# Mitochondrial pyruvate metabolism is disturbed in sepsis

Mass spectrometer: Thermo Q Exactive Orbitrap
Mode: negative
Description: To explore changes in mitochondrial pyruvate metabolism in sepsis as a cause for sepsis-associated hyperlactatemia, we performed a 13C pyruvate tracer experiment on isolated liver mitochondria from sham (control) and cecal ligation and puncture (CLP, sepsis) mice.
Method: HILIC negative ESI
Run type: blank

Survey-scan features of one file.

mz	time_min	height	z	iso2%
359.253	24.41	3.4e5	-	-
525.354	24.42	2.1e6	-	-
468.307	24.42	4.7e5	-	-
386.253	24.42	3.3e5	-	-
259.137	24.45	1.1e6	-	-
509.323	24.45	5.3e5	-	-
540.365	24.45	4.5e5	-	-
538.349	24.45	4.2e5	-	-
512.334	24.46	1.6e6	-	-
298.128	24.46	3.7e5	-	-
227.142	24.47	2.2e6	-	-
285.181	24.47	1.3e6	-	-
241.192	24.47	4.4e5	-	-
201.132	24.47	4.2e5	-	-
258.134	24.48	8.6e6	-	-
243.123	24.48	4.2e5	-	-
101.024	24.49	1.1e7	-	-
437.222	24.49	5.8e5	-	-
540.337	24.49	5.1e5	-	-
513.337	24.49	4.5e5	-	-
301.175	24.50	6.0e5	-	-
286.265	24.50	4.0e5	-	-
271.173	24.51	5.4e5	-	-
427.280	24.51	3.1e5	-	-
481.328	24.52	5.5e5	-	-
299.196	24.52	4.0e5	-	-
314.215	24.52	3.1e5	-	-
154.124	24.52	3.1e5	-	-
200.129	24.53	3.8e6	-	-
102.056	24.53	3.4e5	-	-
536.370	24.53	3.2e5	-	-
241.155	24.53	3.1e5	-	-
539.334	24.54	1.4e6	-	-
345.201	24.54	4.3e5	-	-
309.181	24.54	3.1e5	-	-
167.091	24.58	3.1e5	-	-
212.165	24.59	5.0e6	-	-
574.387	24.59	7.8e5	1	-
309.217	24.60	3.3e5	-	-
213.132	24.60	3.1e5	-	-
327.191	24.61	8.0e5	-	-
330.191	24.61	6.8e5	-	-
265.131	24.63	4.4e5	-	-
253.092	24.64	3.1e5	-	-
237.149	24.65	3.0e5	-	-
258.170	24.66	2.4e6	1	-
191.108	24.67	4.9e5	-	-
510.363	24.67	3.8e5	-	-
312.126	24.68	1.4e6	1	-
370.258	24.68	6.0e5	-	-
512.342	24.69	8.3e5	-	-
385.269	24.69	8.0e5	-	-
301.248	24.69	6.9e5	-	-
311.168	24.69	5.9e5	-	-
208.098	24.69	4.7e5	-	-
359.225	24.69	3.2e5	-	-
328.175	24.70	9.9e5	-	-
567.458	24.70	8.4e5	-	-
234.113	24.70	5.7e5	-	-
283.202	24.70	4.5e5	-	-
367.295	24.70	3.3e5	-	-
167.071	24.71	7.1e5	-	-
251.176	24.71	6.9e5	-	-
143.127	24.71	4.7e5	-	-
511.339	24.72	2.8e6	-	-
566.454	24.73	2.3e6	-	-
242.176	24.74	7.5e6	-	-
142.124	24.74	5.1e6	-	-
339.300	24.74	4.3e6	-	-
292.154	24.74	9.5e5	-	-
338.268	24.74	7.6e5	-	-
340.284	24.74	4.0e5	-	-
372.201	24.75	5.8e5	-	-
140.144	24.75	3.3e5	-	-
344.206	24.76	5.4e6	1	-
456.296	24.76	4.8e5	-	-
185.137	24.76	3.6e5	-	-
197.118	24.77	1.9e6	-	-
226.139	24.77	8.5e5	-	-
166.124	24.77	5.5e5	-	-
328.231	24.77	3.5e5	-	-
253.092	24.77	3.1e5	-	-
310.165	24.78	3.5e6	-	-
400.325	24.78	3.2e6	-	-
340.303	24.78	9.7e5	-	-
289.165	24.78	9.7e5	-	-
226.140	24.78	7.9e5	-	-
239.148	24.78	3.4e5	-	-
348.156	24.78	3.1e5	-	-
240.124	24.79	3.7e6	1	-
320.162	24.79	1.5e6	-	-
345.274	24.79	6.0e5	-	-
267.170	24.79	4.6e5	-	-
370.185	24.80	1.4e6	1	-
156.106	24.80	4.8e5	-	-
296.185	24.81	9.6e6	-	-
243.179	24.81	1.0e6	-	-
267.207	24.81	7.3e5	-	-
225.160	24.81	6.1e5	-	-
250.108	24.81	3.8e5	-	-
